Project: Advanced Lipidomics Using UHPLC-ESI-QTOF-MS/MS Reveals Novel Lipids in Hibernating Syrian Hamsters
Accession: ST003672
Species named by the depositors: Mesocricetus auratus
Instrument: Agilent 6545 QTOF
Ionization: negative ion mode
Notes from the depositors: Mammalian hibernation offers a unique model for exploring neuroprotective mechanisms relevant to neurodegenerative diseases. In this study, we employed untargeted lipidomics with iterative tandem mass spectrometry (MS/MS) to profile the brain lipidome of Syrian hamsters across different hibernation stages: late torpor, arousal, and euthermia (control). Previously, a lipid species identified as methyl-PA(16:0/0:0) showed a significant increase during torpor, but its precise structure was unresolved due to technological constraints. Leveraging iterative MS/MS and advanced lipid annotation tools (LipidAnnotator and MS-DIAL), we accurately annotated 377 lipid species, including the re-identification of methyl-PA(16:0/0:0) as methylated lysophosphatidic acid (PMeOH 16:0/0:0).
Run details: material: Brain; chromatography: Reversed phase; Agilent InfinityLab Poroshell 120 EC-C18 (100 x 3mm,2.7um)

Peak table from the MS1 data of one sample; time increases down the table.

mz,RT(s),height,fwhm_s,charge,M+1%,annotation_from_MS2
762.584,433,6.0e3,9,1,24,
579.393,434,4.4e3,14,1,47,
885.551,435,1.2e5,6,1,50,
480.325,435,6.4e3,11,1,31,
465.307,435,5.5e3,16,1,42,
747.518,436,6.8e4,5,1,39,
596.472,436,9.8e3,7,1,42,
152.992,436,8.5e3,8,-,-,
277.184,436,7.7e3,10,1,16,
311.168,436,7.2e3,9,1,18,
85.008,436,6.4e3,6,-,-,
291.199,436,6.4e3,9,1,17,
339.199,436,5.7e3,8,1,21,
453.352,436,5.4e3,5,1,26,
820.560,436,5.4e3,5,-,-,
305.215,436,5.0e3,9,1,24,
764.544,436,4.9e3,7,1,44,
151.995,436,4.1e3,8,-,-,
122.969,437,3.0e4,9,-,-,
118.924,437,1.3e4,9,-,-,
325.184,437,7.6e3,9,1,21,
834.529,438,4.1e4,11,1,57,
479.323,438,1.8e4,11,-,-,
938.513,438,6.8e3,10,1,46,
856.510,439,1.1e4,13,1,47,
760.513,441,1.1e4,15,1,38,
398.265,444,3.8e3,256,-,-,
594.510,445,3.6e4,7,1,37,
872.562,451,5.0e3,10,1,50,
787.596,451,4.0e3,8,1,51,
790.560,452,2.2e4,10,1,44,
784.549,456,4.7e3,7,1,49,
844.510,457,3.8e3,7,1,53,
762.508,458,2.4e4,7,1,41,
786.528,458,7.1e3,18,1,47,
850.572,464,2.4e4,8,1,44,
840.575,464,4.6e3,8,1,60,
661.481,465,1.0e4,6,1,37,
876.587,468,1.5e4,7,1,51,
761.512,474,1.4e4,7,1,46,
816.575,477,6.1e3,11,1,49,
738.507,477,9.0e3,7,1,41,
687.498,479,2.7e5,8,1,42,
769.499,479,8.4e3,8,1,45,
795.528,480,6.2e3,7,-,-,
834.577,484,2.5e4,8,1,46,
876.586,484,4.2e3,8,1,65,
902.602,487,6.1e3,8,1,56,
861.595,488,6.6e3,7,1,30,
381.373,488,4.0e3,37,-,-,
860.592,489,1.3e4,7,-,-,
713.512,492,2.2e4,9,1,48,
821.545,492,6.7e3,10,1,45,
737.512,495,1.5e4,7,1,48,
701.513,500,4.4e4,8,1,40,
852.587,500,7.0e3,7,1,46,
473.400,507,6.8e4,10,1,31,
886.607,510,1.2e4,8,1,52,
746.512,510,5.9e3,8,1,50,
727.528,512,4.6e3,10,-,-,
863.565,516,9.0e3,10,1,51,
940.000,518,1.1e4,99,-,-,
890.602,520,4.1e3,9,1,57,
836.592,523,1.2e4,8,1,47,
884.607,525,4.6e3,9,1,48,
742.584,526,5.3e4,9,1,45,
805.579,526,1.7e4,8,1,45,
778.560,526,1.4e4,8,1,42,
802.604,526,1.2e4,9,1,50,
828.599,526,7.3e3,8,1,42,
856.575,526,4.5e3,6,1,40,
862.607,529,5.0e3,8,1,45,
599.500,535,3.4e4,9,1,37,
572.481,535,1.3e4,9,-,-,
574.480,535,4.9e3,8,1,33,
536.504,536,9.5e3,9,1,36,
596.526,536,1.6e5,9,1,33,
573.484,536,5.3e3,8,-,-,
85.008,536,4.2e3,12,-,-,
650.497,537,1.2e4,9,1,42,
622.520,537,7.5e3,9,1,43,
789.613,541,1.0e5,8,1,44,
871.615,541,1.7e4,8,1,44,
953.618,541,6.3e3,8,1,47,
794.582,546,1.7e4,11,1,20,
792.577,548,1.6e5,12,1,45,
874.579,548,2.8e4,12,1,44,
956.582,548,8.4e3,13,1,46,
395.389,554,4.2e3,26,1,31,
788.544,555,1.4e4,15,1,47,
789.587,557,4.4e3,6,-,-,
786.610,558,2.6e4,10,1,43,
726.588,558,6.4e3,10,1,42,
762.565,558,3.9e3,10,1,53,
648.536,560,8.3e3,13,1,37,
622.543,562,5.6e5,10,1,37,
562.520,562,2.7e4,10,1,34,
625.516,562,1.9e4,13,1,39,
676.513,562,1.7e4,11,1,37,
598.496,562,1.3e4,11,1,39,
818.593,564,2.2e5,16,1,49,
900.595,564,3.4e4,17,1,44,
983.600,564,4.5e3,20,1,31,
1578.166,564,4.2e3,10,1,94,
982.597,568,9.3e3,21,-,-,
790.540,577,5.0e4,10,1,41,
872.541,577,7.3e3,10,1,47,
878.603,581,3.9e4,9,1,47,
904.619,582,8.1e4,10,1,49,
844.606,583,6.2e3,18,1,47,
798.526,584,4.0e3,12,1,44,
716.523,585,1.9e4,12,1,42,
605.478,586,4.7e3,11,1,39,
791.627,598,3.9e3,11,1,57,
743.542,602,5.5e3,12,1,25,
742.538,603,1.1e4,12,-,-,
715.528,605,2.8e4,10,-,-,
766.539,607,3.3e4,10,1,45,
610.541,607,1.0e4,9,-,-,
848.541,608,7.1e3,10,-,-,
611.544,609,4.6e3,9,-,-,
862.608,610,2.1e4,9,1,45,
970.626,611,4.4e3,11,1,53,
888.625,611,1.9e5,10,1,57,
788.625,615,7.5e3,10,1,50,
119.036,622,5.1e3,270,-,-,
789.572,631,5.9e3,10,1,47,
881.621,632,1.1e4,10,1,34,
880.619,634,2.3e4,10,-,-,
729.544,634,4.7e3,10,-,-,
906.633,637,8.8e3,11,1,57,
940.000,637,1.2e4,112,-,-,
118.924,642,7.6e3,103,-,-,
815.588,650,6.9e3,15,1,54,
774.544,653,9.7e3,11,-,-,
775.547,655,4.7e3,11,-,-,
893.622,656,4.4e3,12,1,43,
892.619,658,8.1e3,10,-,-,
700.528,665,1.8e4,11,1,40,
864.623,665,1.4e4,9,1,52,
804.612,665,6.4e3,13,-,-,
782.531,665,3.7e3,10,1,42,
890.640,667,7.0e4,8,1,47,
83.025,668,5.4e3,144,-,-,
770.616,671,1.4e5,7,1,45,
806.592,671,4.1e4,7,1,42,
830.636,671,3.2e4,7,1,44,
884.608,671,1.1e4,8,1,51,
912.638,671,9.7e3,9,1,53,
836.623,671,8.5e3,7,1,43,
930.597,671,5.9e3,7,1,66,
902.566,671,4.1e3,7,1,60,
855.633,671,3.9e3,6,-,-,
816.618,671,3.7e3,8,1,53,
833.612,672,6.9e4,7,1,44,
852.616,672,3.9e3,8,1,60,
859.627,675,3.3e4,5,1,48,
832.608,675,2.3e4,5,-,-,
856.649,675,2.2e4,4,-,-,
882.646,675,9.3e3,5,1,49,
910.623,675,5.3e3,5,1,63,
862.638,675,4.4e3,6,1,46,
796.631,676,8.3e4,6,1,45,
938.654,676,5.4e3,7,1,56,
726.544,677,2.5e4,9,1,41,
876.623,677,6.1e3,6,1,48,
808.547,677,5.3e3,12,1,45,
902.639,677,5.3e3,6,1,51,
127.054,677,3.8e3,25,-,-,
750.543,678,1.6e4,7,1,51,
832.547,678,3.6e3,7,1,59,
627.534,679,2.4e5,7,1,38,
85.007,679,7.9e3,10,-,-,
649.556,679,6.6e3,9,-,-,
696.487,679,5.4e3,9,1,51,
724.518,679,5.0e3,9,1,57,
644.461,679,4.0e3,7,1,46,
624.560,680,2.2e6,9,1,51,
600.513,680,1.4e5,6,1,36,
564.536,680,1.3e5,6,1,33,
678.529,680,8.2e4,9,1,37,
650.552,680,3.2e4,9,1,36,
848.807,680,8.9e3,7,1,61,
820.776,680,7.5e3,7,1,55,
112.986,680,5.4e3,32,-,-,
817.644,682,2.8e4,6,1,49,
899.646,682,7.0e3,5,1,49,
981.648,682,4.1e3,5,1,44,
675.520,683,5.8e3,6,1,48,
820.608,684,8.8e4,6,1,44,
902.610,684,2.2e4,5,1,46,
984.612,684,8.4e3,6,1,53,
894.633,685,4.9e3,5,1,58,
796.630,686,2.7e4,6,1,46,
832.607,686,5.4e3,5,1,46,
822.645,687,3.0e4,4,1,51,
882.666,687,6.6e3,5,1,54,
859.626,687,5.7e3,5,1,59,
858.624,687,4.7e3,5,-,-,
814.641,690,4.9e4,5,1,46,
817.615,690,1.0e4,5,-,-,
754.620,690,9.8e3,5,1,54,
790.596,690,8.3e3,6,1,52,
896.642,690,4.0e3,9,1,62,
868.612,690,3.8e3,5,1,54,
840.655,691,1.8e4,5,1,50,
816.576,691,7.2e3,17,1,53,PS 38:1; C44H84NO10P [M-H]-
780.634,691,4.0e3,5,1,50,
718.539,691,3.9e3,5,1,48,
846.624,692,1.9e5,7,1,51,
650.573,692,1.3e5,5,1,39,
906.635,692,6.0e4,4,1,52,
928.626,692,4.1e4,7,1,52,
794.570,692,1.7e4,5,1,52,
1010.628,692,1.2e4,10,1,57,
465.307,692,9.0e3,38,-,-,
653.547,692,8.6e3,7,1,38,
704.544,692,5.3e3,6,1,42,
590.551,692,4.9e3,5,1,36,
626.528,692,4.4e3,6,-,-,
651.521,692,3.7e3,6,1,40,
529.462,693,1.6e4,6,1,32,
878.637,693,3.8e3,4,1,51,
1092.630,693,3.7e3,10,1,62,
872.639,694,7.2e3,11,-,-,
842.591,694,5.3e3,19,1,53,
772.631,695,9.2e4,5,1,47,
808.607,695,2.5e4,5,1,43,
832.652,695,2.4e4,5,1,47,
423.420,695,1.0e4,10,1,29,
914.654,695,7.8e3,5,1,45,
78.966,695,6.4e3,145,-,-,
744.555,696,7.3e4,5,1,39,
835.626,696,2.6e4,5,1,55,
826.557,696,1.3e4,5,1,48,
851.592,696,7.7e3,4,-,-,
886.623,696,5.2e3,5,1,60,
459.326,696,5.2e3,30,1,42,
908.560,696,4.6e3,5,1,51,
890.641,697,2.3e5,4,1,53,
798.646,697,2.9e4,5,1,50,
775.597,697,1.6e4,4,1,46,
861.642,697,1.1e4,9,-,-,
858.664,697,1.0e4,5,1,46,
834.623,697,9.2e3,9,-,-,
972.641,697,5.1e3,5,1,71,
877.608,697,4.4e3,4,-,-,
626.573,698,6.3e4,4,1,35,
866.672,698,1.7e4,5,1,54,
770.571,698,1.4e4,5,1,39,C43H82NO8P [M-H]-
869.648,698,7.5e3,4,-,-,
629.547,698,6.8e3,4,1,36,
852.646,698,4.4e3,5,1,59,
752.559,698,4.2e3,7,1,52,
810.647,699,8.6e4,5,1,45,
784.631,699,3.8e4,4,1,46,
873.642,699,2.8e4,5,1,49,
870.664,699,2.0e4,5,1,53,
820.607,699,1.1e4,4,1,53,
952.670,699,5.7e3,5,1,60,
849.627,699,5.2e3,5,1,34,
469.303,699,4.2e3,46,-,-,
801.610,700,3.0e4,4,1,50,
98.972,700,2.7e4,141,-,-,
804.584,700,9.1e3,5,1,46,
777.564,700,5.5e3,5,-,-,
924.639,700,3.9e3,5,1,58,
283.264,701,1.2e5,50,1,16,
908.651,701,5.0e4,4,1,46,
816.657,702,7.3e4,5,1,47,
255.233,702,6.8e4,422,-,-,
792.612,702,2.1e4,5,1,47,
756.635,702,1.5e4,5,1,37,
623.573,702,1.3e4,5,1,43,
824.661,702,9.0e3,5,1,53,
898.660,702,6.3e3,5,1,47,
614.528,702,4.2e3,4,1,48,
638.573,703,5.0e4,5,1,39,
819.635,703,3.1e4,4,1,53,
842.670,703,1.7e4,5,-,-,
641.547,703,9.6e3,5,1,48,
407.281,703,8.0e3,47,-,-,
845.651,703,6.6e3,9,-,-,
920.648,703,5.1e3,4,1,50,
892.656,704,1.1e5,4,1,48,
61.989,704,5.5e3,16,-,-,
974.656,704,4.0e3,4,1,54,
817.604,706,1.9e4,4,-,-,
820.580,706,5.8e3,4,1,58,
118.924,706,4.5e3,16,-,-,
529.464,707,1.2e6,5,1,34,
778.576,707,3.0e4,4,1,47,
843.619,707,1.9e4,5,1,55,
854.672,707,1.2e4,4,1,57,
860.578,707,7.0e3,4,-,-,
830.627,707,5.2e3,7,1,76,
819.578,707,4.6e3,4,-,-,
409.277,708,2.0e4,97,1,25,
141.017,708,1.4e4,17,-,-,
664.587,708,6.3e3,5,1,48,
702.544,708,5.8e3,3,-,-,
868.685,708,4.2e3,5,-,-,
786.646,709,1.7e4,3,1,49,
468.305,709,1.4e4,46,-,-,
849.642,709,8.7e3,3,-,-,
892.565,709,7.6e3,3,1,56,
822.622,709,6.9e3,6,-,-,
728.560,710,1.5e5,4,1,41,
810.563,710,2.0e4,4,1,49,
727.552,710,1.6e4,4,-,-,
812.661,710,8.4e3,4,1,50,
544.509,710,5.0e3,4,-,-,
824.664,711,1.3e6,5,1,54,
798.648,711,6.9e5,5,1,50,
884.684,711,3.0e5,5,1,53,
887.660,711,1.6e5,5,1,51,
858.668,711,1.6e5,5,1,51,
861.643,711,1.3e5,5,1,59,
1554.229,711,4.2e4,3,1,109,
754.575,711,3.6e4,6,1,41,
834.624,711,3.6e4,6,1,51,
938.655,711,2.9e4,5,1,51,
1624.314,711,2.9e4,3,1,100,
627.520,711,2.3e4,4,1,38,
1650.330,711,2.1e4,3,1,110,
912.639,711,1.4e4,5,1,45,
1580.242,711,1.2e4,3,1,108,
984.644,711,8.8e3,4,1,72,
956.614,711,8.3e3,4,1,61,
958.626,711,5.9e3,7,1,54,
1108.932,711,4.7e3,4,1,68,
930.597,711,4.4e3,4,1,65,
910.679,711,4.0e3,4,-,-,
860.642,712,8.1e4,6,-,-,
966.686,712,3.8e4,6,1,60,
940.669,712,2.7e4,5,1,44,
906.664,712,1.8e4,6,1,48,
880.649,712,7.9e3,8,1,60,
653.537,713,2.4e5,5,1,43,
1048.688,713,6.7e3,5,1,59,
507.354,713,4.8e3,39,1,36,
836.578,713,4.3e3,7,1,61,
988.667,713,4.2e3,5,1,54,
832.642,713,4.1e3,6,1,62,
1070.669,713,3.7e3,5,1,59,
479.323,714,6.4e4,24,1,31,
467.303,714,4.1e4,46,-,-,
579.394,714,3.0e4,21,1,40,
59.014,714,1.7e4,6,-,-,
527.482,714,8.9e3,4,1,41,
437.436,714,8.9e3,6,1,30,
521.368,714,7.7e3,33,1,44,
629.491,714,3.8e3,4,-,-,
652.590,715,7.1e5,4,1,42,
703.553,715,1.5e5,4,1,44,
592.567,715,2.3e4,4,1,33,
706.560,715,1.8e4,4,1,43,
281.248,715,9.2e3,22,1,23,
681.575,715,7.4e3,5,1,40,
868.690,716,8.0e5,4,1,53,
808.668,716,1.7e5,4,1,52,
871.683,716,1.4e5,3,-,-,
678.604,716,9.8e4,5,1,46,
844.645,716,6.7e4,4,1,66,
842.673,716,6.0e4,4,1,51,
950.692,716,4.9e4,4,1,52,
679.551,716,2.8e4,6,1,41,
922.660,716,2.0e4,4,1,51,
953.694,716,1.5e4,5,-,-,
782.651,716,1.2e4,4,1,48,
1032.693,716,1.0e4,4,1,54,
968.650,716,5.6e3,4,1,68,
818.627,716,5.0e3,3,1,49,
1035.696,716,4.2e3,4,-,-,
940.619,716,4.0e3,4,1,72,
527.446,717,1.7e4,4,1,40,
421.297,717,5.9e3,184,-,-,
968.700,718,1.4e4,6,1,45,
772.586,718,7.7e3,4,1,45,
908.682,718,4.9e3,5,1,54,
800.663,718,5.4e5,3,1,49,
826.679,718,2.1e5,3,1,54,
860.684,718,1.6e5,3,1,54,
704.620,718,1.0e5,3,1,46,
863.659,718,1.0e5,3,1,50,
886.699,718,6.3e4,3,1,47,
836.639,718,5.5e4,4,1,48,
942.686,718,3.5e4,3,1,50,
889.674,718,3.1e4,4,1,54,
803.626,718,2.8e4,5,1,41,
862.655,718,1.9e4,4,-,-,
914.654,718,1.7e4,3,1,51,
882.665,718,1.0e4,4,1,53,
1024.688,718,6.7e3,4,1,48,
707.594,718,6.4e3,4,1,49,
960.643,718,5.6e3,3,1,62,
932.614,718,4.3e3,4,1,72,
742.575,718,4.0e3,4,1,45,
812.664,719,3.5e5,3,1,49,
872.684,719,8.4e4,6,1,86,
